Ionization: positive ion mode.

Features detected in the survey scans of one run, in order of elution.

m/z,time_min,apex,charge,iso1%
125.966,11.35,5.1e0,-,-
158.967,11.36,4.1e1,1,21
110.021,11.36,3.8e1,-,-
115.967,11.36,2.2e1,-,-
488.263,11.36,2.8e1,-,-
600.175,11.36,5.1e0,-,-
580.289,11.38,1.3e1,-,-
128.956,11.39,2.9e1,-,-
100.014,11.40,1.2e1,-,-
110.519,11.40,7.1e0,-,-
169.980,11.40,6.1e0,-,-
112.965,11.41,9.1e0,-,-
114.019,11.41,6.1e0,-,-
130.966,11.42,1.4e1,-,-
102.012,11.42,4.1e0,-,-
489.264,11.42,1.5e1,-,-
542.321,11.42,1.5e1,-,-
158.001,11.42,9.1e0,-,-
124.964,11.42,4.1e0,-,-
201.014,11.43,1.5e1,-,-
333.254,11.44,3.2e1,-,-
102.096,11.44,1.7e1,-,-
100.512,11.45,4.3e1,-,-
115.970,11.45,2.2e1,-,-
149.976,11.45,4.1e0,-,-
336.272,11.46,2.2e1,-,-
171.991,11.46,5.1e0,-,-
102.125,11.47,6.1e0,-,-
128.953,11.48,1.8e1,-,-
101.009,11.48,6.1e0,-,-
100.959,11.48,4.1e0,-,-
101.072,11.50,1.3e1,-,-
125.971,11.50,8.8e0,-,-
313.239,11.50,4.1e0,-,-
354.267,11.51,1.0e1,-,-
497.314,11.51,8.1e0,-,-
568.216,11.51,7.1e0,-,-
263.247,11.51,4.1e0,-,-
140.961,11.52,7.1e0,-,-
101.078,11.53,1.1e1,-,-
101.509,11.53,7.1e0,-,-
158.966,11.53,3.8e1,-,-
140.996,11.53,2.6e1,-,-
337.284,11.53,2.6e1,-,-
112.520,11.53,1.5e1,-,-
100.020,11.53,7.1e0,-,-
153.964,11.53,4.1e0,-,-
527.232,11.54,1.3e1,-,-
236.950,11.56,6.1e0,-,-
178.993,11.56,4.1e0,-,-
524.289,11.56,4.1e0,-,-
223.996,11.57,9.1e0,-,-
661.087,11.57,4.1e0,-,-
338.280,11.58,6.1e0,-,-
138.975,11.59,1.3e1,-,-
101.013,11.59,7.1e0,-,-
158.963,11.60,3.6e1,-,-
110.525,11.60,9.1e0,-,-
333.251,11.61,3.3e1,-,-
452.249,11.61,9.1e0,-,-
469.234,11.62,2.8e1,-,-
111.980,11.62,9.1e0,-,-
117.962,11.62,8.2e0,-,-
114.974,11.62,6.1e0,-,-
143.963,11.63,2.8e1,-,-
469.239,11.63,2.5e1,-,-
523.295,11.63,1.6e1,-,-
169.980,11.63,1.3e1,-,-
158.968,11.64,4.3e1,-,-
139.992,11.64,3.8e1,-,-
579.288,11.64,2.0e1,-,-
559.173,11.64,1.1e1,-,-
128.957,11.65,2.2e1,-,-
279.238,11.66,2.6e1,-,-
184.991,11.66,2.3e1,-,-
241.888,11.67,1.6e1,-,-
158.000,11.68,1.0e1,-,-
101.508,11.68,7.1e0,-,-
149.028,11.68,6.1e0,-,-
130.012,11.68,4.4e0,-,-
271.078,11.69,4.1e0,-,-
184.986,11.69,2.8e1,-,-
507.283,11.69,1.5e1,-,-
102.094,11.69,1.0e1,-,-
111.985,11.70,1.3e1,-,-
172.001,11.70,5.1e0,-,-
101.011,11.70,4.1e0,-,-
158.964,11.71,3.4e1,-,-
115.968,11.71,2.3e1,-,-
102.032,11.71,6.1e0,-,-
113.018,11.72,2.0e1,-,-
241.893,11.73,1.6e1,-,-
243.891,11.73,1.2e1,-,-
114.976,11.73,5.1e0,-,-
125.961,11.73,4.1e0,-,-
158.967,11.74,3.6e1,-,-
213.886,11.74,4.1e0,-,-
102.129,11.75,5.5e0,-,-
489.261,11.75,2.5e1,-,-
101.011,11.75,4.1e0,-,-
597.300,11.76,9.1e0,-,-
102.506,11.77,5.9e0,-,-
128.953,11.78,1.9e1,-,-
155.980,11.78,5.1e0,-,-
496.332,11.80,1.9e1,-,-
167.985,11.80,6.1e0,-,-
143.963,11.80,2.7e1,-,-
102.093,11.81,1.4e1,-,-
523.283,11.81,7.1e0,-,-
117.967,11.82,1.4e1,-,-
137.967,11.82,7.1e0,-,-
410.348,11.83,4.1e0,-,-
530.262,11.83,4.1e0,-,-
159.972,11.85,1.2e1,-,-
153.979,11.86,6.4e0,-,-
124.960,11.86,5.1e0,-,-
110.021,11.86,3.4e1,-,-
165.989,11.86,1.1e1,-,-
579.291,11.86,7.2e0,-,-
258.892,11.86,6.1e0,-,-
253.043,11.86,4.7e0,-,-
101.072,11.87,1.5e1,-,-
128.034,11.87,4.1e0,-,-
186.980,11.89,2.1e1,-,-
528.404,11.90,1.9e1,-,-
201.011,11.90,1.4e1,-,-
101.018,11.90,1.0e1,-,-
223.987,11.91,1.1e1,-,-
484.393,11.91,3.5e1,-,-
115.967,11.91,2.3e1,-,-
467.363,11.91,1.3e1,-,-
101.506,11.91,5.1e0,-,-
440.365,11.92,3.9e1,-,-
424.364,11.92,3.1e1,-,-
141.004,11.92,1.9e1,-,-
130.013,11.93,7.1e0,-,-
108.963,11.93,6.1e0,-,-
101.511,11.94,9.1e0,-,-
179.000,11.94,8.1e0,-,-
107.072,11.94,3.0e0,-,-
402.303,11.95,1.7e1,-,-
183.986,11.95,7.1e0,-,-
556.421,11.95,5.1e0,-,-
410.350,11.97,4.2e1,-,-
143.964,11.97,3.2e1,-,-
100.012,11.97,7.9e0,-,-
163.997,11.98,4.1e0,-,-
241.887,11.99,1.6e1,-,-
507.260,11.99,9.1e0,-,-
314.245,11.99,7.1e0,-,-
396.336,12.00,2.8e1,-,-
111.985,12.00,1.1e1,-,-
137.965,12.00,7.3e0,-,-
110.516,12.01,7.2e0,-,-
229.163,12.01,4.1e0,-,-
109.022,12.01,4.1e0,-,-
195.994,12.01,3.0e0,-,-
143.002,12.02,1.1e1,-,-
130.007,12.02,9.1e0,-,-
468.389,12.02,9.1e0,-,-
102.128,12.02,5.1e0,-,-
146.990,12.02,5.1e0,-,-
454.366,12.02,3.3e1,-,-
423.334,12.02,2.1e1,-,-
358.266,12.02,1.2e1,-,-
440.371,12.03,3.8e1,-,-
484.392,12.03,3.4e1,-,-
144.991,12.03,1.0e1,-,-
102.097,12.03,8.1e0,-,-
124.965,12.04,5.1e0,-,-
445.318,12.05,2.7e1,-,-
528.414,12.05,1.5e1,-,-
393.322,12.05,8.1e0,-,-
171.985,12.05,6.1e0,-,-
102.030,12.05,4.1e0,-,-
579.291,12.08,1.4e1,-,-
117.960,12.08,1.2e1,-,-
103.959,12.08,4.1e0,-,-
497.346,12.08,3.3e1,-,-
424.371,12.08,2.4e1,-,-
459.339,12.08,1.5e1,-,-
313.909,12.08,1.1e1,-,-
111.524,12.09,3.3e1,-,-
145.964,12.09,1.4e1,-,-
100.013,12.09,1.3e1,-,-
542.407,12.09,5.1e0,-,-
143.967,12.10,3.0e1,-,-
410.355,12.10,2.9e1,-,-
101.073,12.11,1.6e1,-,-
113.020,12.12,2.2e1,-,-
423.343,12.12,1.7e1,-,-
528.405,12.12,1.5e1,1,40
489.755,12.12,3.0e0,-,-
112.520,12.13,2.1e1,-,-
440.365,12.13,2.9e1,-,-
445.326,12.13,2.4e1,-,-
349.302,12.13,1.7e1,-,-
115.969,12.14,2.8e1,-,-
291.253,12.14,2.0e1,-,-
113.016,12.14,1.6e1,-,-
